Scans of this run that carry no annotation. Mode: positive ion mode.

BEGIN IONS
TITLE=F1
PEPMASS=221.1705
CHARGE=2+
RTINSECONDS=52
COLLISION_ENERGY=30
58.0653 78
62.0603 30
81.0702 14
102.0917 100
123.1173 67
124.1202 7
140.1441 13
163.0397 24
171.1265 7
221.1714 23
258.1708 84
259.1761 11
302.1978 17
380.2816 12
END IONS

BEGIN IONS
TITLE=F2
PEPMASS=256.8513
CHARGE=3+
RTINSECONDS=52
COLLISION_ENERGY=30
81.0702 18
84.0811 8
85.0654 12
102.0917 100
123.1172 67
143.0950 18
145.0500 12
164.6101 13
193.1393 57
193.6411 16
202.1085 51
234.1796 8
302.1969 51
345.2402 18
END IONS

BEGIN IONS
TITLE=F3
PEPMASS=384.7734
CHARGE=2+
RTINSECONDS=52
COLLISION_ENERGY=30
84.0811 9
102.0916 100
104.5974 7
123.1175 23
184.1710 16
202.1087 14
234.1788 11
284.1862 8
285.1871 11
302.2009 7
334.7293 14
384.7749 10
585.3766 26
586.3848 13
END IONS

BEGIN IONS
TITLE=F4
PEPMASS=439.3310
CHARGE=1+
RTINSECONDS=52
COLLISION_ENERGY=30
57.9447 37
148.9737 29
151.1630 33
202.1817 100
END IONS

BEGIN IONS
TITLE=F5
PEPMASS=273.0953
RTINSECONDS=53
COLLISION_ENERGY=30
60.9876 9
68.9872 10
125.8554 13
182.9353 10
273.0958 100
END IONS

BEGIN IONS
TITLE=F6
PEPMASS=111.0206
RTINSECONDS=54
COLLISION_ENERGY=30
42.0340 24
77.9990 29
78.9991 4
87.0043 100
88.0045 68
89.0022 17
94.0121 6
95.0124 4
96.0097 5
97.0098 21
98.0075 5
100.0124 4
107.0200 4
111.0205 9
END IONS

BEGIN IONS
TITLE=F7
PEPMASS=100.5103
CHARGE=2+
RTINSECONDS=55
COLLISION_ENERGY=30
49.5896 14
49.7762 14
55.0183 17
55.0547 13
59.0605 100
79.0182 42
82.0292 11
END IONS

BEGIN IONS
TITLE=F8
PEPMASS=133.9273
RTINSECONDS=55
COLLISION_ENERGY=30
87.1003 53
92.9009 100
92.9663 32
111.0240 28
120.0242 86
END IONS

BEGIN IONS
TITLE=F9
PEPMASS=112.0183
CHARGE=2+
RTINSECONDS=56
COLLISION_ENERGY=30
78.9989 7
88.0044 100
88.5032 22
89.0021 66
90.5071 6
97.0098 36
98.0075 22
99.5125 47
100.0119 7
100.5102 27
115.9645 11
117.9601 7
133.9751 10
138.9804 6
END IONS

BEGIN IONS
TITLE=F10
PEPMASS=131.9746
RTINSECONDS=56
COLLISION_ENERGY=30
44.0497 3
45.0337 2
53.0762 3
69.9337 3
86.0967 100
87.1003 6
88.0045 3
90.9036 32
108.9148 4
113.9643 6
END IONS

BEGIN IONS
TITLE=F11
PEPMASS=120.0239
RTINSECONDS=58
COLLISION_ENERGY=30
41.0142 17
73.0846 46
120.0235 100
END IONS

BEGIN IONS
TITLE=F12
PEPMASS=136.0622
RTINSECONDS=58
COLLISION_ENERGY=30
53.9392 7
91.0544 5
112.9766 19
136.0622 100
END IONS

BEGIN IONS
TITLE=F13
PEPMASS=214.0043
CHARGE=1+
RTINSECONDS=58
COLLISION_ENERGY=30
54.2433 100
57.9331 82
69.1196 76
72.8897 88
83.5171 74
119.4108 78
175.9426 90
END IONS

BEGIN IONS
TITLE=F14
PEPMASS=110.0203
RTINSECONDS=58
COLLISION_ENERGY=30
42.0340 21
68.9935 3
77.9989 50
78.9990 2
85.0068 3
86.0067 4
87.0042 100
88.0044 27
94.0121 4
97.0098 5
98.0146 4
99.0137 2
107.0199 3
110.0203 8
END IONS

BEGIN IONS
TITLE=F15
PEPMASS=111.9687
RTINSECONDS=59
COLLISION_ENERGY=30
42.0340 19
70.9420 2
78.9991 8
79.9966 3
88.0045 100
89.0022 48
90.0007 3
95.0122 1
97.0098 29
98.0075 15
99.0065 1
100.0119 4
101.0116 1
108.0204 1
END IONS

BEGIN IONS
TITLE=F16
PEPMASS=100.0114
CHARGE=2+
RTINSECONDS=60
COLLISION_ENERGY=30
46.6633 17
55.0546 22
59.0607 100
77.3717 18
88.0047 32
111.4215 18
115.8483 17
150.5248 15
END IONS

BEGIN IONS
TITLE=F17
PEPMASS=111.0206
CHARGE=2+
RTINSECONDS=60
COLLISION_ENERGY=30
77.9990 43
87.0043 100
87.5057 10
88.0045 64
88.5031 8
89.0022 15
89.5070 21
97.0098 13
98.5123 23
99.5125 33
100.5102 9
113.9640 24
115.9645 7
131.9747 16
END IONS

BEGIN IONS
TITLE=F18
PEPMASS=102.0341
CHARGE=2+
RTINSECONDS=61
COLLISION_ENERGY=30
56.9650 24
58.5048 9
59.0606 3
61.0074 3
67.5101 18
70.0128 33
76.5155 5
79.0181 100
79.5201 4
85.0286 2
88.0234 26
88.5248 2
90.5260 8
99.5315 2
END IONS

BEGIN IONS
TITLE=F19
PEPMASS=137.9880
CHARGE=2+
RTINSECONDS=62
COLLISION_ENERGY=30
55.9346 24
56.9650 4
73.9451 1
96.9612 6
113.9642 2
114.9718 100
115.9736 2
128.9514 2
128.9877 1
137.9879 15
146.9618 1
155.0034 3
END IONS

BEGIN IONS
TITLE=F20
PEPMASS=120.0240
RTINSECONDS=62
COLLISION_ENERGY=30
52.0334 15
97.0079 19
120.0241 100
END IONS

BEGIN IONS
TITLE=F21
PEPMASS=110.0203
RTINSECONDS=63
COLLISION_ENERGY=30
42.0340 20
68.9935 2
77.9990 52
78.9991 2
85.0068 2
86.0066 3
87.0042 100
88.0044 26
94.0121 2
97.0098 4
98.0146 4
99.0136 2
107.0200 3
110.0203 7
END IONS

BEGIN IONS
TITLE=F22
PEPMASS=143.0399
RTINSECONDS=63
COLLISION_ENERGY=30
55.9347 4
56.9425 6
97.0080 9
97.9691 10
98.0604 6
102.0136 10
113.9640 38
114.9731 13
116.9724 7
117.9803 7
118.9677 23
119.9756 7
120.0239 100
131.9749 10
END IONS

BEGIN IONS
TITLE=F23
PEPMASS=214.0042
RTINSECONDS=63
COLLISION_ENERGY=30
64.5624 98
149.9747 92
189.5121 91
195.1064 100
END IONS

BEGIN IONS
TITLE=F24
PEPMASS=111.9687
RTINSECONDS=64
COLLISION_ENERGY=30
42.0340 17
70.9421 4
78.9991 7
79.9968 3
88.0045 100
88.9523 1
89.0022 48
90.0006 3
97.0099 27
98.0075 15
99.0065 1
100.0122 3
101.0114 1
111.9688 1
END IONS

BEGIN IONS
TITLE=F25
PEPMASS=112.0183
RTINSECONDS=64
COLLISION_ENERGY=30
42.0340 21
70.9421 5
70.9581 1
71.9405 1
78.9991 7
79.9969 4
88.0045 100
88.9526 2
89.0022 60
90.0012 4
97.0099 32
98.0075 19
100.0125 4
101.0114 2
END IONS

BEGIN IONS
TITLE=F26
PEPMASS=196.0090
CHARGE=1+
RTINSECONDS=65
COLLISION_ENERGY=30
45.0337 24
126.9726 30
131.9513 38
144.9983 100
172.9766 26
172.9939 69
END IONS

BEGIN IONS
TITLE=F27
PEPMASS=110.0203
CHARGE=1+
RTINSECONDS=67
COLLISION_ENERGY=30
42.0340 18
59.0493 1
68.9935 2
77.0013 2
77.9989 44
78.9990 2
86.0066 3
87.0042 100
88.0044 25
96.0095 2
97.0098 5
98.0146 3
107.0199 3
110.0203 4
END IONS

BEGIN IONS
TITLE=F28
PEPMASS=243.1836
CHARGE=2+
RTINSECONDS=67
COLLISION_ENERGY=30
57.0701 19
62.0602 12
85.0650 22
102.0916 64
123.1172 27
164.6104 11
173.1233 11
193.1391 100
193.6402 14
202.1082 47
243.1833 8
302.1973 15
324.2184 13
345.2397 37
END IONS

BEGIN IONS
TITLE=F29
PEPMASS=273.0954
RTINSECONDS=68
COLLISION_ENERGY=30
51.5934 3
56.1628 3
68.8467 4
77.5085 3
109.4953 3
114.6658 3
155.0470 4
273.0956 100
END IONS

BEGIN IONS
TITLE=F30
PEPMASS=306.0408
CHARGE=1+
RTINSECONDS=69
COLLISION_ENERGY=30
115.0763 12
131.9511 20
149.9618 22
151.0633 13
187.0034 13
199.9780 18
217.9876 12
234.9891 18
235.9981 53
245.9937 13
262.0143 100
END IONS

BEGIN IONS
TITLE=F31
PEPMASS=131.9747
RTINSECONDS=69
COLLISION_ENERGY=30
44.0497 2
69.0702 2
86.0967 100
87.1000 3
END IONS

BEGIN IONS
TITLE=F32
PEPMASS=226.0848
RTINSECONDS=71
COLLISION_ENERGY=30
64.0750 44
100.8732 56
166.0585 100
END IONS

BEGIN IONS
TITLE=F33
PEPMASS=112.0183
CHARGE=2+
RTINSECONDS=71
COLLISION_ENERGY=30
78.9990 7
79.4979 7
79.9968 5
88.0045 100
88.5032 22
89.0022 52
90.5072 7
97.0098 26
98.0076 14
99.5126 36
100.0123 6
100.5102 23
115.9645 12
133.9751 10
END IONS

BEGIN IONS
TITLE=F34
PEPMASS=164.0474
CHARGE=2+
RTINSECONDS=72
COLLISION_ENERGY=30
56.9651 14
59.0494 45
85.0285 17
113.9640 60
116.9665 17
119.0188 16
131.9747 30
139.0338 32
139.9827 72
140.9838 18
148.0393 100
150.5422 14
157.0446 15
159.5473 18
END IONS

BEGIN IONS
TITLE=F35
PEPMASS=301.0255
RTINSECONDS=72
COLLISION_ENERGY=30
58.9554 46
161.9616 100
201.9926 62
202.1091 85
234.9918 100
END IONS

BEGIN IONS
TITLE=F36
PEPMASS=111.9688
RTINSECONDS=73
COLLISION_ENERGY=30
42.0341 20
70.9421 3
78.9991 7
79.9969 4
88.0046 100
89.0022 46
90.0011 3
97.0099 30
98.0076 16
99.0065 2
100.0124 4
101.0117 1
108.0202 1
111.9689 1
END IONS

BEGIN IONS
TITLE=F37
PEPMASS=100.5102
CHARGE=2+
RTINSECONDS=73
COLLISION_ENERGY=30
55.0544 22
57.0701 75
59.0607 100
67.5100 18
70.0129 42
79.0180 99
88.0041 22
88.0235 25
END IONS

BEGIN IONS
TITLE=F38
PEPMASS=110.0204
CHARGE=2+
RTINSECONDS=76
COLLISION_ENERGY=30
77.9990 53
86.0067 3
87.0042 100
87.5055 6
88.0044 19
89.5069 31
97.0098 3
98.0147 4
98.5123 29
99.5125 11
110.0204 10
113.9640 27
131.9746 18
154.9907 5
END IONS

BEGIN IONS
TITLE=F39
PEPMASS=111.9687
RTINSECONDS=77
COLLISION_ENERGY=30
42.0340 22
70.9420 4
78.9991 8
79.9967 4
88.0045 100
89.0022 48
90.0008 4
97.0098 28
98.0075 15
99.0063 1
100.0115 4
101.0115 2
111.9686 2
END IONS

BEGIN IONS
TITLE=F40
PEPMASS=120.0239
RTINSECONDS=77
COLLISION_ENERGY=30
91.0545 27
93.0701 51
103.0548 100
120.0237 53
END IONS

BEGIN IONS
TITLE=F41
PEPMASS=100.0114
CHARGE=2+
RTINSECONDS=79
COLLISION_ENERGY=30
50.0715 37
53.9685 40
55.0545 40
59.0607 100
72.0446 36
88.0040 44
116.0766 39
117.4230 36
END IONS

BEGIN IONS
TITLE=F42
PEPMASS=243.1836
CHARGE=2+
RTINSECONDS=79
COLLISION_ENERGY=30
62.0602 20
81.0702 7
85.0653 1
102.0917 100
103.0955 5
123.1172 30
124.1206 3
128.1073 4
184.1713 2
243.1838 11
302.1973 47
303.2009 9
424.3080 8
425.3113 2
END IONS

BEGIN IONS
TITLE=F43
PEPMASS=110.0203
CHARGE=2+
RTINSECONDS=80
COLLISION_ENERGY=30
77.9990 51
86.0067 3
87.0042 100
87.5056 5
88.0044 18
89.5069 30
98.0146 4
98.5123 29
99.5125 11
110.0203 10
113.9640 27
118.5279 3
131.9746 18
154.9907 5
END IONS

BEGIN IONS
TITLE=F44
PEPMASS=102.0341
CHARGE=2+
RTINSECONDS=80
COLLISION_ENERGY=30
49.4996 2
56.9650 24
58.5047 10
60.0446 2
61.0073 3
67.5101 16
70.0128 33
76.5154 5
79.0181 100
79.5198 3
81.5214 3
85.0288 3
88.0234 26
90.5260 8
END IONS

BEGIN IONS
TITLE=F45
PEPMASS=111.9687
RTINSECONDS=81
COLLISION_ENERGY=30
42.0340 20
70.9420 3
78.9992 6
79.9969 3
88.0045 100
89.0022 46
90.0008 4
97.0099 31
98.0075 16
100.0128 3
107.0125 1
111.9688 1
END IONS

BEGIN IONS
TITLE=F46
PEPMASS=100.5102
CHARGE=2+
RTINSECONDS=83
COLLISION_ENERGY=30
55.0547 20
59.0607 80
60.1889 15
70.0129 24
72.0447 16
79.0182 100
88.0234 28
170.6745 15
180.0267 13
END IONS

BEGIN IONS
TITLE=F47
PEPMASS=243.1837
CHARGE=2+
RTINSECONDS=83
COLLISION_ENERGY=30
62.0602 21
81.0701 7
95.0857 1
102.0917 100
103.0950 5
123.1172 33
124.1206 3
128.1075 4
184.1699 2
243.1837 11
302.1972 51
303.2010 8
424.3073 9
425.3102 2
END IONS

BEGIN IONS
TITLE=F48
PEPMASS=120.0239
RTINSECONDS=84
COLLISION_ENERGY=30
119.0904 100
120.0242 70
120.0807 85
120.0906 16
END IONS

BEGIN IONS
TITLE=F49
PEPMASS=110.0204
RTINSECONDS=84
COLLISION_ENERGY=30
42.0340 20
59.0494 2
68.9935 3
77.0014 2
77.9990 54
86.0067 3
87.0042 100
88.0044 19
90.0084 2
97.0098 3
98.0147 4
99.0137 2
107.0200 3
110.0204 10
END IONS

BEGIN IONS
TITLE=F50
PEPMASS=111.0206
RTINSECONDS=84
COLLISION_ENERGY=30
42.0340 22
77.9990 31
78.9990 3
87.0043 100
88.0045 43
89.0022 11
96.0096 5
97.0099 12
98.0077 3
99.0137 2
100.0117 1
111.0208 1
END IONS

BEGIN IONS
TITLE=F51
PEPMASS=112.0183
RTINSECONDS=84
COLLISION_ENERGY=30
42.0340 23
70.9419 5
78.9991 6
79.9969 4
88.0045 100
89.0022 58
90.0011 5
91.0063 2
97.0099 34
98.0075 19
99.0065 2
100.0122 4
109.0185 2
112.0182 2
END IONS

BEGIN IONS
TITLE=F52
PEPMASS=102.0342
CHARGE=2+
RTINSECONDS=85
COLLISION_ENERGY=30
49.4996 2
56.9650 24
58.5047 8
59.0606 2
61.0076 3
67.5101 15
70.0128 34
76.5154 4
79.0181 100
79.5203 3
81.5206 3
85.0288 3
88.0234 26
90.5260 9
END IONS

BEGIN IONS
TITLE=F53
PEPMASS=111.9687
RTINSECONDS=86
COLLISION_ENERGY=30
42.0340 20
70.9421 4
78.9992 8
79.9965 2
88.0045 100
88.9527 1
89.0022 44
90.0011 3
91.0063 1
97.0099 30
98.0075 15
99.0066 1
100.0117 4
111.9685 2
END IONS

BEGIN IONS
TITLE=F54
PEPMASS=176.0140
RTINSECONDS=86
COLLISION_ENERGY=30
41.2405 27
75.2652 22
105.4164 25
114.9724 100
124.0587 23
133.9284 41
138.2316 22
144.4828 20
END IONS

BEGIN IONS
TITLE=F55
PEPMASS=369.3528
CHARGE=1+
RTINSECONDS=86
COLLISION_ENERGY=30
93.9497 94
227.9384 100
247.0810 98
274.1544 92
END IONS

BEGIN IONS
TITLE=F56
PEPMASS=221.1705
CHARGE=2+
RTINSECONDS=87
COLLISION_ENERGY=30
50.7878 11
51.5958 10
58.0653 88
62.0602 20
81.0700 13
102.0917 100
119.0497 17
123.1175 67
178.1039 12
178.1240 34
197.5488 11
221.1721 32
258.1711 80
380.2798 22
END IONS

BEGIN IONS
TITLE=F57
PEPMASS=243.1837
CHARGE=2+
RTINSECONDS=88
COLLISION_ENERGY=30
62.0602 21
81.0700 7
102.0917 100
103.0951 5
123.1173 35
124.1209 3
128.1080 3
184.1707 2
232.9005 2
243.1844 10
302.1974 51
303.2015 8
424.3077 8
425.3088 2
END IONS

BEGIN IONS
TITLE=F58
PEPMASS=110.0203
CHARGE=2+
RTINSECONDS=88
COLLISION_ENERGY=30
77.9990 54
86.0067 4
87.0042 100
87.5055 5
88.0044 17
89.5069 32
98.0146 4
98.5123 30
99.5125 10
110.0204 11
113.9640 27
118.5279 3
131.9746 18
154.9907 5
END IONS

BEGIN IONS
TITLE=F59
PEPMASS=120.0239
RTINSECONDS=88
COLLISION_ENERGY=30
42.4185 19
120.0242 100
END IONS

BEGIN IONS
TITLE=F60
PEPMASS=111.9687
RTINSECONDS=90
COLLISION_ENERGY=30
42.0340 23
69.9941 1
70.9420 4
71.9406 1
78.9992 10
79.9969 4
88.0045 100
89.0022 50
90.0007 3
97.0098 29
98.0075 13
100.0119 4
101.0115 2
111.9687 2
END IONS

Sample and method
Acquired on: Thermo Orbitrap Exploris 120
Run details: treatment: thermophilic isolate inoculated, 55 C for 48 hours; group: thermophile; material: sterilized milk culture; strain: isolate BR2; method: positive ion mode; chromatography: Reversed phase; ACQUITY UPLC HSS T3 (150 x 2.1mm,1.8um)
Study: Community structure and metabolite profiles of psychrophiles and thermophiles in bovine raw milk from arid inland areas
